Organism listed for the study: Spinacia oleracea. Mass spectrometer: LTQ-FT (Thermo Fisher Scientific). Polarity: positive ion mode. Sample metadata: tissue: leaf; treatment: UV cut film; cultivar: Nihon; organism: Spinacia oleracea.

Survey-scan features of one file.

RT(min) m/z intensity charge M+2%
16.94 460.710 1.0e4 - -
16.94 921.397 9.8e3 - -
16.97 460.091 3.2e4 - -
16.97 691.060 1.8e4 - -
16.97 805.187 1.4e4 3 -
16.97 789.776 1.3e4 - -
16.97 502.592 1.0e4 - -
16.97 393.586 1.0e4 - -
17.00 413.142 1.5e4 - -
17.03 691.067 1.5e4 - -
17.03 614.287 1.4e4 - -
17.03 541.282 8.5e3 3 -
17.09 309.998 1.1e4 - -
17.09 812.419 9.6e3 - -
17.09 802.688 9.3e3 3 -
17.12 540.948 2.5e4 3 -
17.18 1120.732 8.7e3 - -
17.21 385.186 2.6e4 1 -
17.21 509.174 1.2e4 - -
17.21 394.922 9.3e3 - -
17.24 349.489 1.1e4 3 -
17.24 552.897 8.8e3 - -
17.24 614.328 8.4e3 - -
17.27 339.129 1.3e4 - -
17.30 819.220 2.6e4 - -
17.30 356.155 9.0e3 - -
17.39 547.455 3.1e4 3 -
17.39 614.314 2.0e4 - -
17.39 552.883 1.8e4 - -
17.39 657.145 1.7e4 - -
17.39 789.823 1.6e4 - -
17.39 547.288 1.6e4 - -
17.39 425.297 1.3e4 - -
17.39 394.919 1.3e4 - -
17.39 469.354 9.2e3 - -
17.42 656.945 2.7e4 - -
17.42 691.090 2.7e4 - -
17.42 656.544 2.1e4 - -
17.42 447.190 2.0e4 - -
17.42 552.876 2.0e4 - -
17.42 789.811 1.8e4 - -
17.42 780.287 1.8e4 - -
17.42 502.616 1.6e4 - -
17.42 394.913 1.5e4 - -
17.42 425.290 1.5e4 - -
17.42 460.729 1.4e4 - -
17.42 921.446 1.3e4 - -
17.42 352.139 1.1e4 - -
17.42 657.345 8.5e3 - -
17.44 547.622 2.9e4 - -
17.44 656.744 2.8e4 - -
17.44 614.305 2.3e4 - -
17.44 1105.726 1.2e4 - -
17.44 547.956 9.7e3 - -
17.44 368.587 9.1e3 - -
17.44 411.671 8.3e3 - -
17.47 236.184 1.7e4 - -
17.47 1140.659 1.2e4 - -
17.50 709.317 1.7e4 - -
17.50 605.283 1.7e4 1 -
17.50 206.100 1.1e4 - -
17.50 502.612 1.1e4 - -
17.50 521.203 8.2e3 - -
17.50 574.241 8.0e3 - -
17.53 1062.470 2.9e4 1 -
17.53 691.075 2.0e4 - -
17.53 552.865 1.4e4 - -
17.55 246.124 2.0e4 - -
17.55 789.795 1.8e4 - -
17.55 1305.789 1.1e4 1 -
17.55 394.904 9.9e3 - -
17.58 691.065 2.0e4 - -
17.58 552.856 1.8e4 - -
17.58 1105.692 1.3e4 - -
17.58 394.899 1.2e4 - -
17.58 502.597 1.2e4 - -
17.61 789.782 1.8e4 - -
17.61 593.199 1.7e4 - -
17.61 460.713 1.2e4 - -
17.61 425.274 1.1e4 - -
17.64 539.594 8.3e3 1 -
17.67 791.394 3.1e4 2 -
17.67 614.292 2.1e4 - -
17.67 552.866 1.9e4 - -
17.67 1139.656 1.7e4 - -
17.67 394.908 1.6e4 - -
17.67 711.338 1.4e4 - -
17.67 502.604 1.4e4 - -
17.67 389.108 1.4e4 - -
17.67 425.283 1.3e4 - -
17.67 269.801 1.0e4 - -
17.67 406.135 1.0e4 - -
17.67 308.001 9.4e3 - -
17.67 309.998 9.0e3 - -
17.67 368.580 8.1e3 - -
17.69 691.075 2.3e4 - -
17.69 921.422 1.4e4 - -
17.69 552.862 1.4e4 - -
17.69 460.722 1.3e4 - -
17.72 503.215 1.9e4 - -
